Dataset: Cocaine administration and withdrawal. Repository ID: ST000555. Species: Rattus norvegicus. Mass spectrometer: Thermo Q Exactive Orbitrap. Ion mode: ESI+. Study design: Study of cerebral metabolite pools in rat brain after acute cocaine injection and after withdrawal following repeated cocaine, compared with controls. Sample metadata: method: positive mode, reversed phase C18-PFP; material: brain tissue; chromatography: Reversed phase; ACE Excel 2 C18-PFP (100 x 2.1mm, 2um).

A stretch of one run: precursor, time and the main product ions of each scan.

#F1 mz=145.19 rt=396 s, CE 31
#ProductMz | I
85.13 | 111
99.02 | 297
102.07 | 21
127.04 | 999

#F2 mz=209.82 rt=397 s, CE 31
#ProductMz | I
139.16 | 43
163.00 | 87
163.96 | 66
167.10 | 39
177.88 | 999
191.06 | 29
192.03 | 23

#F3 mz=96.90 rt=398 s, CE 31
#ProductMz | I
55.11 | 148
69.06 | 282
79.03 | 999
97.19 | 81

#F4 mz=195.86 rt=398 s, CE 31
#ProductMz | I
163.98 | 999

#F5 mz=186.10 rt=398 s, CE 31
#ProductMz | I
110.22 | 475
123.15 | 178
139.10 | 139
142.99 | 135
151.16 | 95
157.12 | 182
167.06 | 809
168.21 | 416
169.07 | 999
170.00 | 578

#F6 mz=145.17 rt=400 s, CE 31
#ProductMz | I
85.13 | 120
98.29 | 31
99.10 | 285
102.09 | 26
127.00 | 999

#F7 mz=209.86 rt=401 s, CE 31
#ProductMz | I
139.14 | 32
163.07 | 79
163.98 | 67
167.09 | 39
177.89 | 999
181.95 | 23
191.14 | 24
192.07 | 25

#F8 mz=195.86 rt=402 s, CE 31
#ProductMz | I
164.04 | 999

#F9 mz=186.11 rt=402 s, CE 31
#ProductMz | I
110.10 | 446
123.22 | 221
139.12 | 137
142.97 | 158
151.07 | 123
157.33 | 143
167.05 | 837
168.37 | 489
169.08 | 999
170.00 | 746

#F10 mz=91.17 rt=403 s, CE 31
#ProductMz | I
59.13 | 62
63.26 | 209
71.97 | 419
73.18 | 999
74.38 | 23
79.08 | 41
91.19 | 142

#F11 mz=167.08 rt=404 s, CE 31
#ProductMz | I
120.11 | 569
121.13 | 498
123.13 | 149
125.06 | 94
134.10 | 118
134.97 | 999
138.09 | 137
139.16 | 287
148.35 | 156
149.08 | 633

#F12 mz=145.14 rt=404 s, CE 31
#ProductMz | I
85.13 | 120
98.30 | 30
99.11 | 280
102.03 | 28
127.01 | 999
